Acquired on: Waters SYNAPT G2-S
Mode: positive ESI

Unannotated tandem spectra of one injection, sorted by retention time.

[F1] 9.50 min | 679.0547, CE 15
110.0712 0.93;
115.0884 0.58;
129.1018 0.91;
136.0730 0.62;
251.1507 0.58;
393.1605 1.00;
443.2093 0.54;
506.9079 0.51;
516.2631 0.49;
538.2263 0.77;
539.2928 0.50;
540.7831 0.76;
577.9465 0.69;
585.3497 0.62;
594.7911 0.52;
612.9522 0.53;
620.8121 0.59;
635.6489 0.67;
638.2789 0.71;
642.4716 0.63;
657.0179 0.58;
659.3505 0.61;
659.9430 0.92;
664.1325 0.77;
670.9629 0.65;
672.8303 0.50;
675.6529 0.63;
677.5206 0.63

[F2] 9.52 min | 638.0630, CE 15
110.0698 0.50;
110.0737 0.46;
116.0706 0.71;
120.0805 0.76;
140.0827 0.46;
166.0614 0.56;
167.0802 0.50;
195.0778 0.57;
227.1032 0.44;
266.1408 0.49;
382.1775 0.66;
386.1951 0.45;
445.2367 0.46;
519.7748 0.62;
524.6589 1.00;
531.6538 0.45;
533.0205 0.51;
555.2802 0.49;
570.6760 0.50;
579.1183 0.58;
596.8932 0.56;
599.7158 0.72;
605.5316 0.89;
607.2985 0.50;
609.7141 0.47;
615.2753 0.50;
626.3693 0.57;
633.2941 0.46

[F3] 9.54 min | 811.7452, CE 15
101.0698 0.05;
112.0385 0.05;
120.0824 0.06;
129.0654 0.08;
129.1051 0.06;
155.0821 0.05;
169.0969 0.05;
199.1060 0.06;
226.1151 0.05;
240.0947 0.10;
332.1447 0.08;
388.1797 0.08;
634.8405 0.09;
709.3589 0.06;
714.9912 0.06;
751.6100 0.08;
760.8611 0.05;
773.1187 0.05;
773.4086 0.13;
775.0132 0.05;
789.3589 0.06;
792.3680 0.07;
798.0254 0.06;
798.4072 0.05;
801.5004 0.05;
806.4095 0.06;
807.9349 0.05;
811.7407 1.00

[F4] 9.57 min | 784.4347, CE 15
129.1032 0.16;
136.0627 0.07;
155.0826 0.07;
212.1005 0.07;
230.1148 0.08;
240.0972 0.07;
302.1280 0.07;
439.1003 0.10;
624.5561 0.11;
632.3081 0.08;
660.3482 0.10;
683.3488 0.09;
692.7789 0.08;
715.8922 0.08;
719.1686 0.09;
725.5023 0.08;
741.3603 0.08;
751.3417 0.15;
766.4297 0.07;
767.3519 0.07;
770.6622 0.07;
772.3794 0.07;
776.0245 0.07;
777.0805 0.08;
778.3608 0.08;
779.1783 0.08;
780.1850 0.07;
784.4361 1.00

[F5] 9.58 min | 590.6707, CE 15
110.0717 0.69;
112.0860 0.77;
120.0824 0.52;
129.1037 1.00;
130.0507 0.53;
136.0777 0.55;
142.0329 0.67;
145.0612 0.44;
157.0995 0.78;
159.0900 0.46;
168.1135 0.44;
226.1209 0.65;
241.1065 0.52;
254.0742 0.45;
278.1143 0.53;
281.1582 0.51;
282.1434 0.49;
422.2130 0.48;
448.6665 0.47;
487.8201 0.42;
499.7637 0.42;
525.9203 0.40;
549.9849 0.51;
559.6796 0.67;
568.5600 0.40;
568.7986 0.55;
582.2786 0.49;
587.5011 0.72

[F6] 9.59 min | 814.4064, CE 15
110.0719 0.56;
120.0814 0.65;
129.1028 0.68;
130.0487 0.29;
183.1462 0.35;
195.1139 0.33;
197.1264 0.39;
212.1047 0.31;
671.2839 0.34;
704.6177 0.30;
706.8536 0.32;
712.3389 0.31;
749.3497 0.31;
766.6652 0.37;
771.6940 0.32;
783.7471 0.35;
786.0316 0.46;
789.4120 0.32;
791.0004 0.33;
792.9713 0.29;
793.9991 0.31;
799.0646 0.44;
799.8374 0.31;
800.8413 0.38;
808.1729 0.45;
812.7924 0.37;
814.3954 0.30;
814.4168 1.00

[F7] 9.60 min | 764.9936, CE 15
110.0716 0.61;
126.0544 0.45;
129.1017 1.00;
136.0759 0.43;
226.1152 0.38;
235.1172 0.39;
287.0515 0.36;
379.8553 0.36;
488.2665 0.44;
643.1686 0.40;
652.5325 0.44;
679.6403 0.53;
694.4705 0.47;
701.2569 0.36;
704.3763 0.39;
719.5070 0.38;
722.3356 0.53;
724.3464 0.45;
735.0442 0.36;
737.8704 0.47;
746.3686 0.58;
752.2338 0.40;
756.6251 0.41;
757.7273 0.45;
760.0309 0.42;
760.6820 0.37;
761.1257 0.42;
763.3422 0.49

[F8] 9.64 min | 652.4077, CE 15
110.0707 0.03;
117.0912 0.03;
120.0806 0.04;
127.0855 0.02;
129.1021 0.05;
131.0708 0.04;
133.0863 0.66;
134.0907 0.04;
136.0762 0.03;
169.1346 0.02;
175.0954 0.02;
177.1117 0.26;
221.1391 0.04;
226.1179 0.02;
309.1920 0.04;
397.2405 0.02;
415.2563 0.04;
459.2766 0.02;
485.2886 0.02;
503.3063 0.03;
547.3289 0.04;
589.6813 0.02;
591.3513 0.05;
635.3808 1.00;
636.3855 0.35;
637.3834 0.07;
637.4014 0.04;
652.4070 0.56

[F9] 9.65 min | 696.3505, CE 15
110.0715 0.75;
120.0804 0.61;
129.1018 1.00;
136.0759 0.42;
143.0804 0.38;
183.1476 0.39;
226.1168 0.64;
240.1341 0.73;
324.2273 0.38;
337.1834 0.42;
454.2619 0.35;
518.2657 0.35;
608.4892 0.55;
627.8965 0.61;
631.0626 0.38;
631.2991 0.56;
631.5037 0.90;
634.1567 0.39;
646.0683 0.72;
650.9260 0.46;
651.1343 0.35;
661.1921 0.39;
665.8821 0.42;
682.5900 0.34;
691.1439 0.34;
692.9492 0.34;
694.3624 0.54;
696.3469 0.90

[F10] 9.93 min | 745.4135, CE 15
110.0715 0.01;
120.0809 0.01;
129.1022 0.01;
130.0504 0.01;
699.7876 0.01;
745.4149 1.00

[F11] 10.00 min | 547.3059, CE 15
102.9607 0.59;
103.8884 0.85;
104.0390 0.58;
104.0502 0.64;
104.0792 0.49;
105.0642 0.59;
109.1428 0.48;
112.0512 0.57;
114.1562 0.54;
118.9957 0.49;
120.0813 0.74;
123.0044 0.48;
126.9429 0.55;
129.1018 0.87;
135.9662 0.56;
139.9546 0.53;
145.8250 0.59;
163.8261 0.58;
179.8003 0.53;
209.0970 0.54;
213.2152 1.00;
231.0590 0.54;
279.0097 0.58;
303.0091 0.80;
308.3165 0.51;
333.0989 0.67;
373.2327 0.60;
485.3453 0.59

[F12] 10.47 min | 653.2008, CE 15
110.0718 0.86;
120.0813 1.00;
129.1033 0.42;
136.0754 0.20;
183.1476 0.17;
186.1242 0.25;
217.1321 0.45;
221.1003 0.15;
233.1278 0.24;
233.1652 0.17;
384.2652 0.16;
464.2623 0.15;
482.2692 0.51;
490.7708 0.15;
516.1882 0.21;
534.1970 0.27;
535.1964 0.25;
552.2010 0.56;
552.2123 0.20;
554.2026 0.48;
555.2020 0.17;
570.2169 0.15;
572.2170 0.36;
578.0050 0.16;
595.6426 0.15;
613.8372 0.21;
624.3436 0.14;
633.3373 0.21

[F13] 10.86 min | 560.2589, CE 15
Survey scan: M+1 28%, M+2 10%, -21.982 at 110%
542.2492 0.04;
543.2514 0.01;
544.2476 0.01;
560.2601 1.00

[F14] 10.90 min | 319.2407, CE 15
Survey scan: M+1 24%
106.0734 0.09;
145.0976 0.14;
151.1076 0.11;
152.0580 0.08;
167.0844 0.11;
169.0992 0.09;
178.0746 0.07;
178.0790 0.07;
179.0821 0.14;
179.0872 0.30;
180.0880 0.18;
180.0953 0.15;
187.1148 0.14;
193.1004 0.08;
194.1075 0.25;
195.1098 0.17;
196.1188 0.11;
209.1308 1.00;
210.1386 0.11;
218.1021 0.07;
219.1202 0.13;
223.1481 0.14;
238.8875 0.12;
243.0627 0.08;
261.1633 0.10;
263.1800 0.08;
304.2174 0.08;
319.2420 0.80

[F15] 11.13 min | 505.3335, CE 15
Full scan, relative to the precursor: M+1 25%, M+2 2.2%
116.0150 0.01;
116.0214 0.01;
119.0885 0.01;
127.0339 0.01;
133.1031 0.01;
147.1183 0.01;
159.1175 0.01;
165.0555 0.01;
181.1569 0.02;
183.1158 0.01;
184.0823 0.01;
185.1423 0.01;
274.1807 0.01;
274.1874 0.01;
300.1651 0.01;
327.9342 0.01;
343.2082 0.02;
427.1728 0.01;
427.1954 0.01;
431.2175 0.01;
447.2117 0.01;
478.5232 0.01;
505.3328 1.00

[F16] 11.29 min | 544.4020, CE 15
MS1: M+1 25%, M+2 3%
371.2249 0.26;
526.2550 1.00

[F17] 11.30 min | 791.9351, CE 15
110.0719 0.99;
120.0786 0.58;
144.0812 0.40;
159.0929 0.44;
184.0741 0.38;
194.1037 0.49;
195.0784 0.52;
200.1029 0.62;
252.0993 0.45;
349.3025 0.45;
369.1777 0.37;
462.5628 0.54;
502.2338 0.38;
525.6009 0.40;
525.9225 0.40;
538.2505 0.63;
545.2807 0.41;
565.6035 0.48;
583.9578 0.61;
612.6256 0.39;
635.9999 1.00;
643.9726 0.44;
710.3893 0.41;
730.6471 0.57;
737.7359 0.49;
758.7324 0.43;
768.2786 0.58;
774.7902 0.47

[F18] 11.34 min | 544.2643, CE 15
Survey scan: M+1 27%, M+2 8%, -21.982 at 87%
121.1030 0.01;
133.0866 0.03;
133.0993 0.01;
170.1009 0.01;
177.1106 0.02;
177.1150 0.01;
183.1171 0.01;
184.0715 0.01;
212.2368 0.01;
251.1805 0.02;
314.1555 0.01;
316.1877 0.01;
332.1266 0.01;
371.2213 0.01;
371.2289 0.04;
372.2341 0.02;
429.0005 0.01;
443.2595 0.02;
461.1891 0.01;
461.2073 0.01;
461.2561 0.02;
463.2000 0.01;
487.2778 0.01;
488.2827 0.01;
495.5691 0.01;
502.3062 0.01;
526.2635 0.01;
544.2643 1.00

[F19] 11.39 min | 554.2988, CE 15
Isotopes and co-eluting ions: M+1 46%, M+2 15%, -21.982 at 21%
162.9943 0.02;
165.0095 0.02;
325.2128 0.07;
403.2191 0.03;
419.2105 0.08;
449.2150 0.04;
451.2367 0.38;
452.2394 0.06;
467.2309 1.00;
468.2360 0.27;
469.2296 0.05;
469.2408 0.03;
475.3386 0.02;
554.2996 0.23

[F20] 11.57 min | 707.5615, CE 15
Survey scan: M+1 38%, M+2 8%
125.0334 0.47;
132.0828 0.43;
135.0962 0.41;
136.0749 0.75;
161.0587 0.45;
184.0708 1.00;
185.0086 0.80;
269.3205 0.96;
294.0802 0.61;
303.1578 0.49;
365.2820 0.66;
379.2168 0.60;
389.2026 0.46;
409.1815 0.68;
415.1785 0.49;
421.3032 0.50;
455.1856 0.59;
477.0514 0.61;
527.0546 0.47;
534.5685 0.62;
537.3388 0.44;
559.6777 0.50;
596.1891 0.50;
641.3490 0.53;
668.3067 0.48;
681.3193 0.86;
702.2341 0.77;
702.7098 0.55

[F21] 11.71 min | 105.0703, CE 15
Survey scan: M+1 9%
103.0569 1.00

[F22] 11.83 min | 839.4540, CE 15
110.0727 0.30;
120.0807 1.00;
129.1009 0.27;
129.1050 0.29;
172.1139 0.31;
184.0710 0.23;
217.1340 0.37;
217.1386 0.36;
219.1121 0.33;
226.1524 0.36;
261.1584 0.36;
273.1371 0.23;
301.1224 0.36;
306.1420 0.22;
313.1837 0.24;
330.1782 0.26;
560.2756 0.22;
629.3547 0.26;
724.8732 0.24;
725.8754 0.23;
775.4131 0.23;
779.0158 0.23;
795.8937 0.23;
796.4460 0.29;
797.4534 0.27;
825.4625 0.27;
831.4648 0.27;
836.0634 0.43

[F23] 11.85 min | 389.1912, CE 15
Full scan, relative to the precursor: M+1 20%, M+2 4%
110.0708 1.00;
121.0125 0.30;
125.1564 0.21;
137.0100 0.26;
149.0226 0.29;
153.0012 0.22;
156.0745 0.54;
156.0784 0.23;
161.0582 0.23;
171.0950 0.23;
172.0966 0.37;
179.0314 0.28;
179.0379 0.29;
186.1023 0.29;
197.1339 0.26;
202.1228 0.24;
221.1174 0.31;
283.2477 0.25;
293.1893 0.23;
302.1824 0.40;
329.2520 0.28;
332.1722 0.26;
344.1761 0.27;
345.1816 0.27;
358.1915 0.41;
376.2525 0.95;
376.2610 0.89;
389.1899 0.43

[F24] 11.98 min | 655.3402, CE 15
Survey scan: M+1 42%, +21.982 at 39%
102.0370 0.04;
199.0222 0.04;
219.1343 0.03;
273.0673 0.04;
279.0548 0.04;
297.2092 0.04;
395.2437 0.04;
411.3150 0.04;
416.1178 0.03;
479.3102 1.00;
480.3101 0.25;
480.3211 0.15;
482.3154 0.06;
523.3044 0.05;
527.2554 0.05;
548.6547 0.04;
557.3206 0.04;
569.3150 0.13;
583.5851 0.05;
591.0908 0.05;
596.9790 0.04;
602.7181 0.05;
609.4352 0.04;
619.3240 0.07;
637.3236 0.07;
637.3411 0.04;
647.3781 0.04;
655.3364 0.93

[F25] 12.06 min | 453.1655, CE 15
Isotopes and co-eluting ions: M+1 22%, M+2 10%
105.0700 0.39;
119.0829 0.22;
129.0696 0.17;
135.1115 0.22;
145.1020 0.42;
147.1154 0.30;
159.1174 0.24;
161.1307 0.28;
171.1154 0.18;
183.9242 0.34;
184.0714 0.42;
185.1310 0.23;
189.1287 0.24;
194.9611 0.20;
227.0666 0.28;
227.1413 0.19;
238.2550 0.26;
257.7899 0.19;
268.1438 0.23;
275.0464 0.23;
277.7907 0.17;
281.2134 0.20;
309.1890 0.19;
350.3077 0.28;
381.1873 0.20;
420.3246 0.48;
438.3377 0.17;
453.1660 1.00

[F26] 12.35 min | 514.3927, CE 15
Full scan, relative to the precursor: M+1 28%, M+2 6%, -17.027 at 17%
104.1072 0.38;
121.1016 0.03;
125.0003 0.18;
133.0867 0.03;
146.9825 0.09;
149.1313 0.03;
166.0624 0.04;
184.0732 1.00;
185.0770 0.10;
186.0738 0.03;
311.2585 0.34;
312.2589 0.02;
333.2372 0.02;
457.2313 0.54;
458.2337 0.12;
497.3684 0.06;
500.3107 0.08;
514.3938 0.04

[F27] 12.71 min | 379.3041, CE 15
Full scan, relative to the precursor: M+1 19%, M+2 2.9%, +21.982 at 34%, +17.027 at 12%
117.0914 0.14;
159.0657 0.13;
167.0825 0.07;
173.0937 0.10;
179.0331 1.00;
179.0369 0.48;
180.0368 0.09;
180.0418 0.10;
181.0641 0.08;
195.0331 0.13;
195.1241 0.06;
197.0323 0.06;
197.0432 0.34;
201.0209 0.09;
207.1651 0.12;
211.1128 0.06;
213.1250 0.09;
214.1418 0.05;
223.1168 0.09;
255.0571 0.08;
255.0677 0.11;
259.1329 0.06;
273.0706 0.14;
290.1174 0.08;
295.0961 0.12;
296.1474 0.05;
307.0977 0.06;
360.2098 0.07

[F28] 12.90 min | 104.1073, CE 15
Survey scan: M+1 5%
104.1083 1.00

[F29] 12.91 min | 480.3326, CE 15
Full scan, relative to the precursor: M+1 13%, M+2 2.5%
104.1077 0.02;
107.0837 0.04;
109.1019 0.03;
121.1010 0.07;
123.1151 0.02;
124.9989 0.03;
133.1033 0.02;
135.1183 0.03;
149.1326 0.03;
155.0105 0.05;
163.0163 0.02;
169.1004 0.02;
183.1183 0.02;
184.0755 0.07;
189.1637 0.02;
265.2507 0.03;
308.2942 0.35;
309.2921 0.02;
309.2991 0.05;
339.2888 1.00;
340.2899 0.20;
340.2970 0.10;
341.2963 0.03;
465.2769 0.03;
480.3327 0.03

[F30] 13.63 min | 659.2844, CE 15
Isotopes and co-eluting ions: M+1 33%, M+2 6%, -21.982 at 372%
102.0704 0.08;
124.9992 0.10;
133.0867 0.10;
177.1103 0.12;
184.0742 1.00;
227.1801 0.04;
241.9873 0.05;
272.1574 0.04;
281.2496 0.07;
304.9567 0.05;
321.9537 0.05;
327.0778 0.23;
383.1372 0.10;
383.1483 0.08;
412.8416 0.06;
424.2439 0.05;
439.2026 0.31;
459.2748 0.04;
477.3141 0.08;
485.3624 0.06;
495.2643 0.41;
507.2434 0.07;
519.4045 0.14;
551.3268 0.18;
607.3838 0.11;
641.4803 0.14;
642.4921 0.05;
659.2822 0.73

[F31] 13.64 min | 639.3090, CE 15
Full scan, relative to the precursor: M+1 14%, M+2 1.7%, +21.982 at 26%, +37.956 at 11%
184.0751 0.09;
252.9779 0.14;
252.9836 0.48;
253.0168 0.09;
253.9819 0.07;
255.2311 0.34;
266.9980 0.06;
268.9770 0.06;
283.2637 0.92;
284.2645 0.14;
311.2935 1.00;
312.2979 0.15;
337.0255 0.12;
338.0250 0.10;
393.0844 0.07;
394.0881 0.06;
457.3290 0.11;
458.3345 0.07;
463.2164 0.14;
463.2236 0.12;
513.2921 0.11;
526.1842 0.26;
527.1837 0.09;
572.3611 0.08;
582.2452 0.16;
582.2584 0.08;
600.4726 0.13;
600.4860 0.24

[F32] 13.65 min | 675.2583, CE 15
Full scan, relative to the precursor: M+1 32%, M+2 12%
104.1105 0.03;
109.1024 0.02;
124.9997 0.06;
162.0826 0.03;
179.9660 0.02;
180.9600 0.05;
181.9585 0.02;
182.9785 0.02;
184.0732 1.00;
185.1335 0.03;
255.2328 0.02;
292.3052 0.03;
315.1953 0.02;
327.0811 0.03;
419.2782 0.02;
489.3535 0.02;
490.3567 0.09;
491.3590 0.21;
492.3611 0.04;
516.3766 0.02;
586.4850 0.02;
614.3558 0.04;
615.3398 0.03;
615.3569 0.07;
642.2260 0.03;
658.5569 0.02;
673.4277 0.02

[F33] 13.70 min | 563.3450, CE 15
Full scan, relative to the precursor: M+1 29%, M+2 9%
104.1078 0.16;
184.0733 0.04;
192.9808 0.06;
193.0165 0.41;
194.0168 0.09;
209.0116 0.06;
415.1898 0.06;
416.1972 0.07;
429.2077 0.06;
430.2119 0.17;
431.2206 0.48;
432.2238 0.13;
443.2242 0.03;
444.2277 0.08;
445.2365 0.53;
446.2408 0.22;
447.2432 0.04;
459.2522 0.14;
475.2132 0.03;
489.2269 0.39;
490.2306 0.25;
491.2365 0.08;
503.2355 0.10;
503.2480 0.32;
504.2500 1.00;
505.2523 0.34;
545.2551 0.03;
563.3451 0.50

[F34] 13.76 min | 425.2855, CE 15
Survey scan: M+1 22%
120.0814 0.01;
425.2853 1.00

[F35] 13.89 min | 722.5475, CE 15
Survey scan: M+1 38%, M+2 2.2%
117.0916 0.58;
173.1502 0.40;
173.1566 0.58;
174.1575 0.19;
179.0033 0.29;
184.0727 1.00;
233.1744 0.35;
243.8933 0.20;
291.2200 0.23;
311.2944 0.58;
337.3068 0.33;
339.3182 0.22;
339.3256 0.25;
465.3514 0.18;
519.4339 0.19;
539.3624 0.32;
540.3705 0.29;
541.3757 0.24;
541.3880 0.43;
541.4191 0.71;
543.3648 0.19;
543.4054 0.23;
663.3522 0.21;
664.3558 0.22;
665.3781 0.20;
665.4241 0.21;
685.4259 0.25;
722.5519 0.57

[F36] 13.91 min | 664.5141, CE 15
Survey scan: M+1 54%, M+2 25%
149.0447 0.25;
165.0399 0.14;
177.0759 0.26;
184.0735 0.17;
215.0912 0.34;
233.1026 0.12;
263.1294 0.18;
283.2613 0.14;
291.1628 0.23;
311.2934 1.00;
312.2982 0.18;
327.0788 0.23;
383.1385 0.26;
384.1417 0.12;
400.3221 0.65;
401.3296 0.16;
429.3538 0.12;
439.2022 0.53;
440.2042 0.29;
495.2626 0.55;
496.2660 0.44;
532.4185 0.50;
533.4238 0.17;
551.3221 0.24;
552.3265 0.24;
607.3854 0.11;
608.3903 0.18;
664.5147 0.76

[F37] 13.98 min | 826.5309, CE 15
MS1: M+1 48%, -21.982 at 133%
125.0004 0.07;
146.9818 0.06;
184.0732 1.00;
185.0769 0.04;
337.2749 0.03;
489.2329 0.02;
621.4800 0.04;
621.4925 0.03;
622.4905 0.03;
643.4665 0.98;
644.4688 0.36;
645.4728 0.12;
646.4722 0.02;
767.4585 0.50;
768.4592 0.19;
768.4758 0.06;
769.3906 0.03;
769.4122 0.04;
769.4637 0.08;
770.3989 0.02;
826.5303 0.97

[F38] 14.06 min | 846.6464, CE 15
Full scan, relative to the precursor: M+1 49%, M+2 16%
173.1558 0.06;
184.0732 1.00;
185.0754 0.09;
207.0336 0.09;
221.0824 0.08;
266.9995 0.27;
277.2157 0.31;
281.0482 0.36;
341.0166 0.31;
355.0655 0.41;
355.0737 0.31;
356.0705 0.08;
429.0894 0.08;
430.0850 0.06;
551.5022 0.10;
589.4809 0.12;
590.4841 0.12;
662.4722 0.08;
663.4744 0.07;
663.4898 0.30;
664.4889 0.11;
665.4769 0.08;
665.5119 0.06;
667.4510 0.06;
787.4720 0.07;
787.4899 0.07;
846.6400 0.39;
846.6554 0.30

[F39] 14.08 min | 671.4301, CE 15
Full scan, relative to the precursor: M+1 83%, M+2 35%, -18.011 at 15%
102.0019 0.09;
164.9862 0.14;
178.9646 1.00;
179.9643 0.17;
180.9622 0.16;
180.9809 0.26;
184.0707 0.05;
194.9580 0.06;
196.9753 0.20;
214.1229 0.14;
214.1287 0.13;
215.1289 0.04;
221.0109 0.06;
238.9998 0.08;
241.0109 0.05;
241.0195 0.14;
242.9894 0.04;
249.0412 0.05;
431.2428 0.10;
433.2531 0.09;
433.2647 0.06;
445.1939 0.12;
446.1988 0.04;
451.2672 0.03;
535.3408 0.07;
543.2668 0.13;
551.3339 0.10;
551.3472 0.05

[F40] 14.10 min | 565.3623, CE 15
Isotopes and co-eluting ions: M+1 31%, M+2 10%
193.0165 0.03;
301.1183 0.01;
435.2995 0.05;
436.3035 0.01;
463.2942 0.01;
491.2886 0.02;
547.3521 0.03;
548.3551 0.01;
565.3622 1.00

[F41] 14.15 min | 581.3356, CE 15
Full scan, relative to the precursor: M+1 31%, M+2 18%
135.0633 0.04;
178.9638 0.02;
192.9808 0.04;
193.0167 1.00;
194.0172 0.15;
194.9995 0.04;
208.9753 0.03;
209.0116 0.22;
210.0098 0.04;
210.9936 0.02;
211.0271 0.03;
329.2484 0.02;
445.2952 0.02;
581.3326 0.05;
581.3436 0.04

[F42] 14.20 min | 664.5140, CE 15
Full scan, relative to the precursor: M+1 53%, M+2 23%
149.0446 0.22;
177.0760 0.30;
184.0746 0.27;
187.0605 0.18;
215.0907 0.40;
252.9809 0.15;
253.0195 0.16;
263.1313 0.19;
291.1606 0.25;
311.2936 0.55;
327.0769 0.39;
383.1389 0.38;
384.1444 0.18;
400.3234 0.69;
439.2024 0.54;
440.2057 0.26;
487.2167 0.18;
495.2630 0.73;
495.2741 0.17;
496.2625 0.40;
496.2747 0.29;
532.4188 0.51;
533.4217 0.23;
551.3254 0.35;
552.3281 0.30;
607.3881 0.15;
608.3850 0.19;
664.5145 1.00

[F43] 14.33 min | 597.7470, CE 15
102.0692 0.08;
131.0703 0.06;
133.0863 0.44;
177.1112 0.17;
179.0003 0.06;
192.9792 0.06;
193.0173 1.00;
194.0159 0.16;
194.9943 0.05;
195.0096 0.09;
209.0120 0.13;
209.0491 0.19;
210.0486 0.10;
211.0260 0.07;
211.0440 0.05;
253.0536 0.17;
254.0516 0.06;
284.2691 0.05;
293.0843 0.05;
295.0993 0.10;
296.3264 0.05;
314.2752 0.07;
461.3272 0.20;
462.3296 0.15;
463.3217 0.06;
579.4043 0.39;
580.4067 0.34;
581.4098 0.08

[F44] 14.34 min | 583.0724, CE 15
102.0691 0.05;
117.0905 0.03;
133.0867 0.17;
177.1123 0.06;
178.9659 0.04;
191.0011 0.02;
192.9818 0.05;
193.0164 1.00;
194.0167 0.18;
194.0211 0.07;
194.9959 0.03;
195.0135 0.08;
209.0119 0.13;
210.0088 0.03;
210.9911 0.04;
211.0285 0.05

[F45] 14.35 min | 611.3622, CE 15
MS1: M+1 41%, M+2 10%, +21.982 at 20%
266.9998 0.02;
293.0722 0.13;
294.0755 0.02;
311.0827 0.02;
349.1335 0.05;
387.1133 0.43;
388.1164 0.10;
443.1740 0.38;
444.1795 0.13;
445.1847 0.02;
499.2374 1.00;
500.2402 0.33;
501.2436 0.06;
555.2999 0.28;
556.3019 0.09;
557.3063 0.02;
611.3610 0.11

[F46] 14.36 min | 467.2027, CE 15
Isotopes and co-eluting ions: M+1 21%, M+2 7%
193.0515 0.02;
198.9648 0.41;
199.9661 0.01;
200.9633 0.01;
224.9424 0.01;
226.2146 0.02;
242.9541 0.19;
243.9587 0.02;
244.9489 0.01;
311.0893 0.38;
312.0938 0.05;
313.0840 0.02;
355.0787 0.48;
356.0815 0.07;
467.2034 1.00

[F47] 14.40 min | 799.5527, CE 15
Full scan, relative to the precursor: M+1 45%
117.0908 0.03;
125.0012 0.03;
133.0860 0.18;
146.9813 0.16;
177.1122 0.05;
184.0732 0.90;
185.0767 0.07;
465.2389 0.03;
595.4663 0.03;
597.4828 0.16;
615.4924 0.06;
616.4908 0.03;
617.4504 0.54;
618.4514 0.24;
619.4667 1.00;
620.4642 0.05;
739.4871 0.03;
740.4972 0.03;
741.4426 0.27;
742.4427 0.12;
743.4591 0.63;
744.4572 0.04;
791.0317 0.06;
791.0543 0.03;
791.5364 0.05;
791.5581 0.03;
799.5441 0.24;
799.5622 0.26

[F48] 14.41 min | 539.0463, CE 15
102.0682 0.04;
104.1076 0.21;
117.0928 0.06;
124.0788 0.03;
125.0013 0.20;
133.0857 0.18;
147.0658 0.04;
165.0208 0.03;
177.1137 0.06;
184.0729 1.00;
185.0793 0.02;
187.1371 0.02;
207.0362 0.02;
249.1204 0.04;
255.0157 0.03;
281.0472 0.05;
282.0493 0.03;
282.2802 0.06;
283.0495 0.08;
283.2605 0.02;
283.2839 0.05;
284.0456 0.03;
284.0643 0.03;
314.2746 0.08;
339.2903 0.03;
461.2982 0.02;
520.3650 0.05;
520.3734 0.05

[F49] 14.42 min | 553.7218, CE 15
109.1019 0.03;
111.1167 0.04;
123.1163 0.05;
125.0019 0.05;
155.0101 0.75;
184.0727 0.36;
185.0792 0.03;
193.0183 0.05;
207.0313 0.04;
252.9855 0.03;
257.2509 0.03;
266.9984 0.04;
271.2465 0.03;
272.8288 0.03;
313.2731 1.00;
314.2753 0.17;
315.2777 0.06;
317.0668 0.03;
387.1111 0.04;
393.2319 0.07;
443.1710 0.03;
443.1833 0.04;
444.1776 0.03;
499.2329 0.05;
509.2003 0.05;
534.9572 0.03;
537.2753 0.06;
537.4325 0.06

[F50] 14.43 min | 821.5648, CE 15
124.9970 0.05;
125.0016 0.06;
179.0000 0.03;
184.0736 1.00;
185.0712 0.03;
185.0782 0.05;
283.2631 0.04;
311.2919 0.06;
312.2940 0.03;
549.4863 0.03;
551.5039 0.04;
637.4427 0.09;
637.4721 0.05;
637.4877 0.03;
638.4443 0.05;
638.4742 0.07;
639.4700 0.03;
639.4933 0.14;
640.4935 0.06;
663.4930 0.03;
681.4924 0.03;
761.4301 0.06;
761.4496 0.03;
761.4749 0.04;
762.4354 0.06;
763.4658 0.03;
763.4828 0.08;
764.4804 0.03

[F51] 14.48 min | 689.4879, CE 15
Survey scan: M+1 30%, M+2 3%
102.0680 0.31;
117.0921 0.18;
124.0813 0.17;
133.0863 1.00;
155.0980 0.08;
177.1123 0.37;
184.0748 0.32;
185.0742 0.06;
199.1266 0.07;
207.0309 0.14;
221.1407 0.17;
265.1631 0.05;
281.0534 0.05;
283.0535 0.06;
327.2017 0.05;
357.0711 0.07;
357.3351 0.07;
358.0622 0.06;
377.2124 0.10;
524.8282 0.07;
568.8484 0.06;
647.3809 0.05;
680.9706 0.23;
680.9931 0.07;
681.4704 0.10;
681.4817 0.05;
681.9743 0.08;
689.4897 0.79
